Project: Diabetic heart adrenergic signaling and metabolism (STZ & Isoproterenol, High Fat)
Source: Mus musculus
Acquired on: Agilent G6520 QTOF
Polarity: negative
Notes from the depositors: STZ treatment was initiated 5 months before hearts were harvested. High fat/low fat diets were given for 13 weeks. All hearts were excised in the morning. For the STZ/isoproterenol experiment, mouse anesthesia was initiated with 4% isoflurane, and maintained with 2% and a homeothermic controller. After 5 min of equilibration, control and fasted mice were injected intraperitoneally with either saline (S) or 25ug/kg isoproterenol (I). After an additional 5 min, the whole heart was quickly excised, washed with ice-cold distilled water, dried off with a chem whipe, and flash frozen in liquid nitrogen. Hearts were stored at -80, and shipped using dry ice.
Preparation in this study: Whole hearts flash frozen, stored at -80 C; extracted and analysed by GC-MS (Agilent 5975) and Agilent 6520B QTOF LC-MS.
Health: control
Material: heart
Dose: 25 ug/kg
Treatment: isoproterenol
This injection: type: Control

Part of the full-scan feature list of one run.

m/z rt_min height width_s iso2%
331.248 2.05 8.4e3 15 -
59.009 2.07 2.1e4 20 -
329.233 2.07 1.9e4 13 -
285.207 2.07 1.2e4 12 -
337.308 2.07 5.5e3 13 -
227.188 2.07 5.1e3 19 -
279.218 2.09 1.4e5 16 -
253.203 2.09 6.5e3 18 -
473.200 2.09 4.8e3 19 -
283.247 2.10 2.1e4 16 -
445.167 2.10 1.2e4 19 -
193.060 2.10 5.3e3 18 -
281.234 2.12 1.8e5 13 -
255.219 2.12 1.1e5 11 2
590.527 2.12 1.1e4 17 -
405.137 2.12 1.0e4 12 14
646.586 2.12 7.0e3 11 19
618.556 2.12 6.9e3 16 -
620.571 2.12 5.8e3 10 17
223.015 2.14 1.8e4 11 15
239.046 2.14 1.6e4 8 -
725.507 2.14 1.3e4 5 -
165.033 2.14 1.1e4 9 -
313.067 2.14 8.9e3 8 -
641.545 2.14 8.7e3 10 -
297.032 2.14 7.4e3 11 20
699.492 2.14 6.3e3 7 -
650.546 2.14 6.1e3 15 -
706.602 2.14 5.3e3 5 -
774.514 2.17 1.8e5 10 14
766.509 2.17 1.5e5 9 13
626.502 2.17 4.5e4 6 -
675.451 2.17 1.1e4 3 -
389.228 2.17 9.7e3 8 -
796.532 2.17 7.9e3 9 38
790.517 2.17 7.4e3 18 100
832.470 2.17 4.5e3 9 -
822.546 2.19 2.8e4 13 -
391.240 2.19 1.2e4 25 -
825.547 2.19 6.2e3 13 -
302.050 2.19 5.5e3 16 -
393.248 2.19 4.7e3 9 16
421.124 2.19 4.6e3 13 32
677.482 2.20 3.7e4 8 -
679.487 2.20 3.7e4 6 -
703.478 2.20 3.3e4 8 -
705.488 2.20 2.1e4 10 29
680.504 2.20 1.6e4 11 -
279.028 2.20 4.9e3 16 -
682.561 2.24 5.4e4 14 47
731.508 2.24 5.6e3 13 53
627.452 2.25 1.0e5 10 -
629.459 2.25 7.5e4 11 25
1163.218 2.25 2.5e4 13 -
1165.217 2.27 3.7e4 13 58
670.560 2.27 1.1e4 15 42
657.503 2.29 5.6e4 9 -
685.558 2.29 1.1e4 14 -
955.937 2.30 4.4e5 14 33
653.465 2.30 2.3e5 10 -
655.475 2.30 1.9e5 12 -
982.955 2.30 1.9e4 15 6
656.519 2.32 9.0e4 8 -
658.533 2.32 3.5e4 13 10
614.502 2.32 1.6e4 12 44
134.885 2.32 8.2e3 13 -
709.913 2.32 6.0e3 15 -
668.547 2.32 5.1e3 15 -
681.492 2.34 2.1e4 12 -
441.112 2.34 2.0e4 12 45
642.531 2.34 1.6e4 13 39
640.518 2.34 9.3e3 9 -
313.073 2.35 6.8e3 14 -
116.920 2.35 5.8e3 14 -
264.146 2.37 4.8e4 5 -
211.067 2.37 6.0e3 8 -
93.028 2.37 4.9e3 8 -
552.287 2.40 3.7e4 7 -
121.032 2.40 2.2e4 4 -
283.248 2.40 1.4e4 9 -
227.188 2.40 1.3e4 5 -
225.172 2.40 1.3e4 5 -
253.203 2.40 1.3e4 5 -
528.283 2.40 7.7e3 8 -
327.216 2.40 7.1e3 6 -
251.187 2.40 7.1e3 5 -
303.217 2.40 5.0e3 7 -
626.320 2.42 1.9e5 6 -
578.320 2.42 8.9e4 5 -
629.312 2.42 1.9e4 6 10
481.215 2.42 1.8e4 6 -
504.287 2.42 1.7e4 7 -
433.216 2.42 1.6e4 7 -
598.292 2.42 1.1e4 4 -
297.228 2.42 7.0e3 6 -
513.204 2.42 6.2e3 5 -
1121.629 2.42 6.1e3 5 63
1097.599 2.42 5.4e3 7 70
199.158 2.42 5.3e3 5 -
457.215 2.42 5.1e3 8 -
